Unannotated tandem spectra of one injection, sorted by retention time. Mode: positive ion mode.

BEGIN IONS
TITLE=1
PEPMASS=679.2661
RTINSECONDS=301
243.1042 2
247.0924 2
285.1071 4
335.1918 2
337.1107 47
338.1154 15
349.2006 3
351.1757 3
351.2205 18
352.2236 2
353.2358 10
354.2439 2
363.1854 3
363.2166 2
365.1421 100
366.1474 19
367.1426 6
367.2160 3
385.1995 5
387.2140 3
677.3527 2
677.4081 3
END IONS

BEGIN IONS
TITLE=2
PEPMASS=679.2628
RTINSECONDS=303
243.1040 2
285.1075 4
335.1846 2
337.1113 51
338.1162 9
349.2003 2
351.2213 13
352.2173 3
353.2366 8
354.2367 2
363.1779 2
365.1420 100
365.2000 4
366.1454 20
367.1500 3
367.1874 2
367.2107 3
369.1933 2
383.1857 2
385.1935 4
387.2047 4
677.3606 2
END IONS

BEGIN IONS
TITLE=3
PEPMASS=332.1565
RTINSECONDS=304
105.0360 21
105.0721 1
106.0373 1
149.0622 100
150.0659 12
151.0630 2
159.1200 1
179.0042 1
END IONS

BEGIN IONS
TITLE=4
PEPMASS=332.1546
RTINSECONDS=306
105.0358 21
106.0379 4
121.0308 14
122.0362 1
131.0883 1
149.0622 100
150.0664 8
165.0565 16
166.0596 3
215.0260 1
END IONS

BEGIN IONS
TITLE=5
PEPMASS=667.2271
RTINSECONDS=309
335.1917 4
335.2257 2
337.1117 52
337.2079 4
338.1097 11
351.1859 6
351.2210 8
353.1054 100
353.2347 5
354.1094 18
355.1036 2
365.1462 2
369.2005 3
371.2172 2
385.1896 2
622.0410 7
665.3335 4
665.4151 4
END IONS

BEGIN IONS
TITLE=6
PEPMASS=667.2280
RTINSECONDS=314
169.1048 4
227.1463 4
335.1877 8
335.2224 10
337.1102 90
337.2044 3
338.1144 19
349.2050 4
351.2144 7
353.1061 100
353.1998 8
353.2384 9
354.1073 18
355.1098 4
365.1393 3
369.1826 4
549.2402 8
609.2183 4
609.2628 18
610.2545 3
622.0399 5
665.3679 4
END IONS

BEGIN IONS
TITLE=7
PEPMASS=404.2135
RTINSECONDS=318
69.0371 4
83.0526 3
93.0713 14
99.0480 4
103.0447 3
105.0717 92
106.0762 8
111.0478 6
119.0505 6
119.0861 3
121.0670 100
122.0714 7
129.0572 14
131.0890 2
143.1010 2
147.0674 11
153.0959 2
217.0859 2
267.1316 4
END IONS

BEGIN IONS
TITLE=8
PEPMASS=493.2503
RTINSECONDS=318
105.0706 8
106.0759 5
167.0744 3
249.1139 9
251.1274 4
305.1419 3
491.2690 11
493.2513 100
END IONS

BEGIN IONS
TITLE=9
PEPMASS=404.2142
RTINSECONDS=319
79.0574 5
91.0572 8
93.0727 12
95.0519 5
105.0480 7
105.0719 87
106.0749 8
111.0475 11
119.0513 5
121.0668 100
122.0693 10
129.0583 21
147.0682 8
163.0762 6
189.1167 4
231.0863 5
267.1323 6
END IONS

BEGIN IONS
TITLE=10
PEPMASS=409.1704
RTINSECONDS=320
105.0377 2
105.0716 2
121.1015 2
263.0889 4
407.2466 8
409.1701 100
END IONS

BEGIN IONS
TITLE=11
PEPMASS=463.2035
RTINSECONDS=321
121.1046 3
135.1180 4
189.1165 4
227.1361 3
233.0805 5
243.0905 6
347.1184 22
348.1218 7
461.2770 8
463.2022 100
END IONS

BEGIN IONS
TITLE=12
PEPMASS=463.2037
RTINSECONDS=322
135.1208 5
139.0526 4
227.1351 12
233.0772 7
243.0902 11
245.1465 4
255.1578 5
263.0838 5
291.1586 4
347.1175 20
461.2619 15
461.3023 8
463.2039 100
END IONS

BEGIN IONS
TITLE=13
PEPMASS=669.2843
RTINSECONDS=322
169.1033 5
227.1458 19
335.2241 6
337.1102 18
338.1134 6
351.1907 5
353.1006 5
353.2135 11
369.1718 9
371.2144 13
409.1699 6
429.1938 12
461.1157 6
489.2152 16
549.2421 34
550.2447 7
609.2629 49
610.2656 22
611.2694 6
622.0334 11
667.3444 9
669.2849 100
END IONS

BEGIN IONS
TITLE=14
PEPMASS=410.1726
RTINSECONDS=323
407.2499 14
408.2543 12
410.1716 100
END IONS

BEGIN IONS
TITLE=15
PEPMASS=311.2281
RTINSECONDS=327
83.0518 5
95.0539 6
95.0878 5
105.0349 42
107.0506 8
109.1036 9
113.0599 5
119.0521 9
119.0882 9
125.0989 7
131.0909 6
137.0623 6
139.1124 6
145.1033 7
147.0454 12
147.1210 6
149.0614 100
162.0689 8
175.0775 5
235.0814 8
247.0920 5
267.1090 5
END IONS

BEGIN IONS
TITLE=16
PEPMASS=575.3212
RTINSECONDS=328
125.0992 11
153.0920 5
189.1146 10
227.1316 22
245.1427 8
261.1150 70
262.1158 7
335.0981 7
337.1107 100
338.1149 22
365.1442 43
365.1929 5
366.1487 10
369.1883 6
383.2143 6
387.2107 9
397.2265 6
401.2202 6
415.2403 7
557.3094 5
573.3290 9
575.3239 17
END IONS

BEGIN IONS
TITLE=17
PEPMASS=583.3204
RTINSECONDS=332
123.0451 6
153.0932 7
165.0927 5
167.1122 5
211.0990 7
227.1303 8
267.1626 27
335.2118 6
337.1142 38
338.1151 12
395.2136 24
396.2194 10
409.2297 9
423.2136 15
558.0319 5
580.3616 7
581.3402 22
583.3198 100
END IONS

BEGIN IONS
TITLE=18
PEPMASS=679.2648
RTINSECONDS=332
243.1013 3
335.2264 4
337.1105 56
338.1136 11
351.1898 3
351.2225 5
352.2217 2
353.2051 2
363.1865 3
363.2217 4
365.1435 100
365.2047 3
366.1478 26
367.1473 4
367.1932 3
369.1915 2
371.2184 2
383.1799 5
385.1991 7
386.2030 3
387.2097 2
677.4073 4
END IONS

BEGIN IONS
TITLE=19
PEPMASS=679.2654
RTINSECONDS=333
335.2281 8
337.1102 53
337.2320 2
338.1144 11
339.1164 1
351.1785 2
351.2214 4
363.1890 2
363.2263 2
365.1425 100
365.1996 4
366.1477 22
367.1624 4
369.2036 5
379.1166 2
379.2227 1
383.1778 2
385.1952 6
386.1989 2
389.2297 2
677.4055 3
677.4518 3
END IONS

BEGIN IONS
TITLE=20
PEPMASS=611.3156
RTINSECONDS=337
125.0997 2
171.1052 1
189.1172 2
197.0836 3
211.0987 4
213.1171 1
227.1289 4
228.1339 1
267.1627 1
337.1089 3
338.1160 1
365.1464 1
401.2237 2
415.2386 1
423.2064 21
424.2131 4
425.2161 1
437.2208 11
438.2263 2
608.3328 1
609.3392 4
611.3168 100
END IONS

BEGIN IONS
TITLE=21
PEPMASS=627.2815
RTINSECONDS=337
125.0981 7
189.1183 8
213.1168 21
214.1203 10
227.1315 41
245.0750 17
249.0618 7
263.0846 20
301.1065 12
337.1089 15
401.1409 7
439.1729 54
440.1776 12
453.1891 45
457.1847 51
458.1888 15
471.2042 18
542.0129 7
624.0451 87
625.0452 14
625.3401 13
627.2819 100
END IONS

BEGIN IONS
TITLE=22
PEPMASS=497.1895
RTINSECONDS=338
153.0991 3
221.1202 3
233.0850 8
261.1156 8
283.1803 3
345.2100 3
381.1015 18
382.1052 4
495.2688 3
495.3058 5
497.1883 100
END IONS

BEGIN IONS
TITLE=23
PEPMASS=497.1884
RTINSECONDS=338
151.1182 2
183.1011 2
233.0839 25
234.0592 2
234.0883 5
261.1175 5
283.1848 2
292.1383 2
381.1024 29
382.1096 4
383.1050 2
494.2926 2
495.2155 2
495.2716 4
497.1881 100
END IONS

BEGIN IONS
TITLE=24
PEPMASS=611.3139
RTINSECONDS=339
125.1017 3
197.0835 3
211.1001 7
227.1312 6
263.0985 2
265.1439 3
267.1604 4
295.1924 2
337.1116 6
365.1465 3
367.1809 2
371.2132 3
399.0856 3
401.2332 3
423.2075 18
424.2163 5
437.2299 10
438.2271 3
608.3443 3
609.2838 3
609.3353 13
611.3162 100
END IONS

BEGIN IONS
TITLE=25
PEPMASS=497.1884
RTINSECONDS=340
95.0855 1
129.0541 2
149.0620 1
233.0836 36
234.0850 5
261.1136 3
262.1129 1
277.0750 5
285.0508 1
305.1090 2
353.1644 1
381.1039 30
382.1062 10
383.1040 2
494.3096 1
495.2643 2
495.3278 2
497.1881 100
END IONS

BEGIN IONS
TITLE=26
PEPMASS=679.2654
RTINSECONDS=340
227.1388 4
333.2116 2
335.2297 8
337.1129 48
337.2420 3
338.1139 11
349.1925 2
351.1957 4
363.1916 3
365.1435 100
366.1083 6
366.1477 26
367.1499 4
367.1972 4
369.2001 3
371.2154 3
381.1364 2
385.1968 3
387.2004 2
493.2461 2
677.3683 4
677.4634 2
END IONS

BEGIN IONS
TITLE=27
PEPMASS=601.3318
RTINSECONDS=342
97.1034 4
123.0565 4
153.0905 6
171.1079 6
189.1144 9
211.0967 6
227.1326 31
243.1293 4
245.1535 4
261.1141 12
337.1054 4
365.1444 28
366.1530 4
407.0712 7
409.2224 7
410.2263 18
413.2267 10
438.2190 6
565.3098 4
583.3227 10
598.3412 100
599.3423 28
END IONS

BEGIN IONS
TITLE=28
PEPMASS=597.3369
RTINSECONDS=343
123.0830 2
125.0996 2
149.0658 2
189.1165 4
211.0981 5
227.1317 8
319.1562 2
337.1101 4
338.1159 2
351.2185 3
387.2435 4
395.2055 2
407.0602 2
407.2165 2
407.2466 2
409.2284 16
410.2344 5
437.2194 7
438.2291 3
594.3384 2
595.3557 22
597.3380 100
END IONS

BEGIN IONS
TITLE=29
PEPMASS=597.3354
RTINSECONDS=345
125.0960 4
149.0616 5
153.0968 6
183.1021 4
189.1170 6
211.0969 7
227.1324 13
283.1586 6
337.1115 15
338.1145 6
351.2159 5
369.2027 3
371.2160 5
387.2457 4
407.0596 8
409.2280 25
410.2403 6
413.2249 4
437.2201 4
594.3412 7
595.3565 51
597.3388 100
END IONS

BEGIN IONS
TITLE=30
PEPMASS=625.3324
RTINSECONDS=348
211.0994 2
227.1321 1
331.9641 1
351.9655 1
393.9770 2
413.9846 2
415.9797 2
437.2231 7
438.2271 2
455.9976 2
476.0063 3
477.9990 4
540.0181 11
541.0190 2
558.0263 4
622.0422 100
623.0448 25
625.3325 29
END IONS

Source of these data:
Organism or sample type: Homo sapiens
Mass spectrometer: maXis
Study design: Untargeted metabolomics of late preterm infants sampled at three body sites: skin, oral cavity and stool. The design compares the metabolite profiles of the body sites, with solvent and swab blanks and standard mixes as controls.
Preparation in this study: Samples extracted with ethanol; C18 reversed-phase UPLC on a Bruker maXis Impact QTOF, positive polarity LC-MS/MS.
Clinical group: healthy late preterm infant
Material: skin swab
Method: C18 RP-UPLC maXis Impact positive mode
MassIVE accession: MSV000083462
